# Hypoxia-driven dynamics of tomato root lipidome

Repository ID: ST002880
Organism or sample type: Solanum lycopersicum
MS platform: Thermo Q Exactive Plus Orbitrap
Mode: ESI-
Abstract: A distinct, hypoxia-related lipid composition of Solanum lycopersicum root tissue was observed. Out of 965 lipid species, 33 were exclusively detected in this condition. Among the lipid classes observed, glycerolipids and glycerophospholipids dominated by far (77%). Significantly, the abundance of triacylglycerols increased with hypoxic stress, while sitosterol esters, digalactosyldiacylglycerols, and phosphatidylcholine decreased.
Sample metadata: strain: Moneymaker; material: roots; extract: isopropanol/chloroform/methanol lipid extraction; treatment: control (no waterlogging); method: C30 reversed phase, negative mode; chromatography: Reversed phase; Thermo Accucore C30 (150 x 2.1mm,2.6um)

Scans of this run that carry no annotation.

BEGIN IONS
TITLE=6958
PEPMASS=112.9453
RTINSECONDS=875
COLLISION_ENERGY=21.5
68.994 999
END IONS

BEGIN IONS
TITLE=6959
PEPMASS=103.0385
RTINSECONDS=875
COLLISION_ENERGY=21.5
57.033 999
103.038 450
59.049 276
100.924 225
END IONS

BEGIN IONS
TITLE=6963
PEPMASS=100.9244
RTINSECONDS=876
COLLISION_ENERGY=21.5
100.925 999
70.609 182
70.613 137
60.311 52
END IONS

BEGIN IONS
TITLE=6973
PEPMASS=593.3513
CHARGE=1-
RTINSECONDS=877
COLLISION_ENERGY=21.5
158.974 999
115.919 310
100.932 175
276.807 48
395.095 44
208.777 41
END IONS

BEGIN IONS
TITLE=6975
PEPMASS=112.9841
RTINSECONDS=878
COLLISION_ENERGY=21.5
68.994 999
112.984 107
END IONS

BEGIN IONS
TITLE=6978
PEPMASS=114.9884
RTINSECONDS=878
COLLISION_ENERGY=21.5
99.924 999
68.994 822
70.923 366
97.930 121
114.989 84
END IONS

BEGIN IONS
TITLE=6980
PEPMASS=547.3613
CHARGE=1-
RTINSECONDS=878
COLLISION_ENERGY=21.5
112.984 999
68.994 94
END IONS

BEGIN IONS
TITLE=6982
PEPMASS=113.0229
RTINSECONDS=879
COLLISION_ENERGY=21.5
68.994 999
END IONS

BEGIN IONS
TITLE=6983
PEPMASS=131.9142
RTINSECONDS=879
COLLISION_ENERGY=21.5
115.919 999
99.924 109
100.932 54
105.846 25
103.067 23
END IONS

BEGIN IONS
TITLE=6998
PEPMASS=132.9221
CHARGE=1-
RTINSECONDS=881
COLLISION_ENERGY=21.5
115.919 999
132.922 209
100.932 59
116.919 47
END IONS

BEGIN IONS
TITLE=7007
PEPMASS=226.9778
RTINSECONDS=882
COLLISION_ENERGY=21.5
112.984 999
68.994 73
71.232 40
END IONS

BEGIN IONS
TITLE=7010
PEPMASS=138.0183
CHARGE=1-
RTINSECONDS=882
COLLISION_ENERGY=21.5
138.018 999
108.020 67
78.020 51
END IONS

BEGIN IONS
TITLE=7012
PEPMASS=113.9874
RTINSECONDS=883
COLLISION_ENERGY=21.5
68.994 999
69.998 859
113.987 168
97.930 70
108.013 27
67.986 27
END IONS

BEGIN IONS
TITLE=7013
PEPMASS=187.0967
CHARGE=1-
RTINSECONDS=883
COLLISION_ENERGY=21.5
187.097 999
125.096 453
159.892 211
158.892 166
142.897 136
143.898 105
113.925 42
53.016 40
95.075 36
176.910 36
50.930 36
END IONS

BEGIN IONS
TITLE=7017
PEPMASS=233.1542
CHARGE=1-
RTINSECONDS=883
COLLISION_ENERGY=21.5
233.154 999
71.084 52
71.088 29
83.049 23
51.926 16
184.813 15
188.941 14
159.894 14
201.941 13
END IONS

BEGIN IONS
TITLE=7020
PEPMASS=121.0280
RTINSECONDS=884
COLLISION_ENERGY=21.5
121.028 999
70.814 198
110.743 39
79.160 38
68.575 35
56.718 33
58.741 31
END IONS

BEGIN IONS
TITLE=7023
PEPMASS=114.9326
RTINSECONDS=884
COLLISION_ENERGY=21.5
114.933 999
99.924 712
68.994 486
97.930 104
83.083 44
END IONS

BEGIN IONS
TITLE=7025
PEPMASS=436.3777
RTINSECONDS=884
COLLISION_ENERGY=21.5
436.378 999
69.054 557
69.058 152
392.391 63
434.870 28
118.953 26
50.983 26
92.922 25
156.166 25
END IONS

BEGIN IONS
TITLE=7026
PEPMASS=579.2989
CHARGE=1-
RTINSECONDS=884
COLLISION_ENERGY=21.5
115.919 999
144.922 924
215.813 182
113.019 176
60.018 170
END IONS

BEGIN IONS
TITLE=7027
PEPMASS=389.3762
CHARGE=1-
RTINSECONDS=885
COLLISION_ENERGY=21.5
389.379 999
END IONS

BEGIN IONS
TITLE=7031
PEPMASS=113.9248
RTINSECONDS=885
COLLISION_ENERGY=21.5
68.994 999
69.998 852
113.925 768
97.930 62
53.942 27
END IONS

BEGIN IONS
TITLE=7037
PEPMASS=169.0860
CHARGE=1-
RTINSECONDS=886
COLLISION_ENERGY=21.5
125.096 999
70.262 470
169.086 356
162.033 72
111.370 63
64.524 62
102.692 62
107.683 61
75.832 60
55.732 56
135.227 54
END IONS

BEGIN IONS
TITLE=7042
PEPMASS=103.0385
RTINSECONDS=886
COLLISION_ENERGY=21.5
57.033 999
103.038 359
59.048 355
63.002 120
END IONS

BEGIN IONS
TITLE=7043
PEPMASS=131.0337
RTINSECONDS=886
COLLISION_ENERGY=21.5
113.925 999
99.924 391
87.044 388
85.064 226
131.033 172
65.033 149
END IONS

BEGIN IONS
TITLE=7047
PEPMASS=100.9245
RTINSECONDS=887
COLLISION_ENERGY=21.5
100.924 999
57.033 25
END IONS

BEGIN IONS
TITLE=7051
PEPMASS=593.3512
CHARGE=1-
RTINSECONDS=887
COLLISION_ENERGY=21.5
158.974 999
115.919 315
100.932 140
END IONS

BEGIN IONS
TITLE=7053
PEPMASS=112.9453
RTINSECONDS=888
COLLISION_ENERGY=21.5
68.994 999
END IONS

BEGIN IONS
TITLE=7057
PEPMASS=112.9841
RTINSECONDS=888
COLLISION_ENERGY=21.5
68.994 999
112.984 99
69.215 29
END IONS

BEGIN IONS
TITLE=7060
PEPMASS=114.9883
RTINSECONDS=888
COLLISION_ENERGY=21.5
99.924 999
68.994 399
97.930 123
91.896 45
108.865 44
114.988 38
END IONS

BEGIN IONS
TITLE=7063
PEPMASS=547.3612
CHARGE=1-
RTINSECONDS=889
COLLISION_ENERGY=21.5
112.984 999
68.994 93
END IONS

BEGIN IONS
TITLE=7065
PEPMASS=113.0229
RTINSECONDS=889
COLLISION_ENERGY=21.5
68.994 999
END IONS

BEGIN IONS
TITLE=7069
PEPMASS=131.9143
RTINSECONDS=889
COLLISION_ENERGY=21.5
115.919 999
99.924 110
100.932 57
85.963 23
END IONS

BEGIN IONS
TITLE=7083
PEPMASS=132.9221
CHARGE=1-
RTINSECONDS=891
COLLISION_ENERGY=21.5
115.919 999
132.922 208
100.932 55
116.919 41
END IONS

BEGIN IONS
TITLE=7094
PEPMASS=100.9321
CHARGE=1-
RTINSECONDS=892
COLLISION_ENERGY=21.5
100.932 999
100.924 355
99.924 342
101.023 11
100.902 10
END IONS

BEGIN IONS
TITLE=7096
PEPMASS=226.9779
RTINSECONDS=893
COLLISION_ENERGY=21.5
112.984 999
68.994 67
END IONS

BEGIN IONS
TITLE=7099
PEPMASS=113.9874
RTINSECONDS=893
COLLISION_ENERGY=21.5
68.994 999
69.998 828
113.987 160
97.930 115
59.048 28
56.905 27
90.090 26
END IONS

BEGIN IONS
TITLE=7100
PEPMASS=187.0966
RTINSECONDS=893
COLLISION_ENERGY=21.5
187.097 999
125.096 531
158.892 270
159.893 216
143.898 158
142.897 117
99.925 48
62.986 37
68.968 34
127.112 33
75.921 31
54.065 30
END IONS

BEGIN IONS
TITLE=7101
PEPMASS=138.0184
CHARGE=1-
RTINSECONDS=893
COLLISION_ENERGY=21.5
138.018 999
108.020 94
84.915 56
END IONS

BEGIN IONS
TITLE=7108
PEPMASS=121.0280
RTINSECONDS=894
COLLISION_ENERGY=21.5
121.028 999
71.052 167
97.263 47
89.333 45
88.432 40
72.435 39
END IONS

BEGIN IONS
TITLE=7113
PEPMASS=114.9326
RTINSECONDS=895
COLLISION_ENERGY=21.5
114.933 999
99.924 629
68.994 330
97.930 95
71.049 42
77.104 35
111.013 31
86.933 28
50.006 27
END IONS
